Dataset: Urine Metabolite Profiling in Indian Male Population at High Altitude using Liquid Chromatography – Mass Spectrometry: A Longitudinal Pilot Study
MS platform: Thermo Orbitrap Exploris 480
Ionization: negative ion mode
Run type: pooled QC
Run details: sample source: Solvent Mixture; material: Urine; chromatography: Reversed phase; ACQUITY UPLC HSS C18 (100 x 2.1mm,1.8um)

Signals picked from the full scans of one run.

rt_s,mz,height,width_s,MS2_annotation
394,361.1490,1.4e8,6,C16H25O9-
394,265.1183,4.9e7,4,C13H17N2O4-
394,363.1646,3.5e7,12,
395,257.1497,9.8e7,4,
395,276.0900,5.4e7,6,C11H18NO5S-
395,385.1851,2.0e7,5,
396,185.0812,6.0e7,7,C9H13O4-
396,297.1332,2.9e7,5,C15H21O6-
397,197.0812,1.2e8,5,C10H13O4-
397,383.1696,2.9e7,5,
397,289.0377,2.0e7,5,
397,259.0271,1.9e7,6,
397,383.1332,1.8e7,11,
398,459.1490,1.6e8,5,C20H27O12-
398,243.1228,4.1e7,5,C12H19O5-
398,195.0655,2.0e7,5,
398,296.0950,1.7e7,5,
399,335.1336,4.1e7,5,C14H23O9-
399,443.1904,3.2e7,9,
399,429.2112,3.2e7,6,
399,445.1808,3.2e7,8,
399,447.1855,2.0e7,12,
399,289.1646,1.8e7,4,
400,248.0951,8.9e7,6,
400,377.1437,1.9e7,7,
400,473.1282,1.6e7,5,
401,245.0479,4.7e8,5,C10H13O5S-
401,425.1436,1.1e8,4,C20H25O10-
401,245.0920,7.2e7,5,
401,489.1752,4.5e7,4,
401,457.1333,3.5e7,5,
401,519.1852,1.6e7,4,
402,243.0765,2.9e8,4,C13H11N2O3-
402,485.1645,1.2e8,4,C22H29O12-
402,449.2010,8.0e7,8,C20H33O11-
402,100.0038,5.3e7,4,
402,375.1645,3.3e7,17,
402,247.1540,1.8e7,4,
402,589.2380,1.7e7,4,
402,215.0011,1.7e7,7,
403,345.1539,1.1e8,9,C16H25O8-
403,439.1591,1.0e8,5,C21H27O10-
403,204.0658,6.9e7,4,C11H10NO3-
403,399.1280,5.9e7,6,C18H23O10-
403,683.2430,2.2e7,3,
403,373.1488,1.7e7,14,
404,543.2789,5.5e7,4,C27H43O11-
404,241.1072,5.3e7,5,C12H17O5-
404,273.0427,1.7e7,6,
404,327.1073,1.7e7,4,
405,405.1749,6.7e8,5,C18H29O10-
405,811.3573,5.5e7,4,C36H59O20-
405,385.1489,3.7e7,10,
405,389.1437,3.4e7,7,
405,433.2060,1.9e7,10,
405,513.2320,1.7e7,5,
406,453.1383,7.9e7,5,C21H25O11-
407,539.3064,4.2e8,3,C26H43N4O8-
407,187.0968,2.8e8,5,Azelaic acid; C9H16O4 [M-H]-
407,615.3109,8.6e7,4,C29H47N2O12-
407,307.1321,2.7e7,4,
407,237.1235,2.5e7,5,
407,695.3369,2.3e7,4,
407,125.0968,1.9e7,5,
407,631.3059,1.7e7,4,
408,269.1495,1.6e9,5,C13H21N2O4-
408,655.3244,1.3e8,4,
408,385.1673,8.9e7,5,C19H29O6S-
408,395.1153,5.1e7,5,
408,414.1938,4.0e7,4,
408,455.1536,2.6e7,5,
408,245.1384,2.6e7,4,
408,695.3006,2.3e7,4,
409,400.1418,2.3e7,5,
409,429.1748,1.8e7,20,
410,377.1801,4.3e7,6,C17H29O9-
410,709.3163,3.7e7,4,
410,201.0219,3.3e7,7,
410,385.1124,1.7e7,6,
411,439.1592,3.6e8,4,C21H27O10-
411,541.2633,8.8e7,7,C27H41O11-
411,355.1020,7.8e7,4,C16H19O9-
411,199.0063,4.7e7,6,
411,724.3524,3.0e7,4,
411,981.4297,2.8e7,4,
411,880.3291,2.6e7,4,
411,441.1747,2.0e7,14,
412,243.1228,6.9e7,5,C12H19O5-
412,334.1319,1.7e7,8,
413,451.1228,1.9e7,4,
413,243.0323,1.8e7,5,
413,217.0167,1.7e7,5,
414,473.1435,8.0e7,4,C24H25O10-
414,387.1645,7.9e7,9,
414,445.2062,4.8e7,4,C21H33O10-
414,325.0917,4.3e7,5,C15H17O8-
414,225.0760,3.1e7,5,
414,369.1176,2.5e7,4,
414,431.2268,1.9e7,7,
414,363.1647,1.8e7,4,
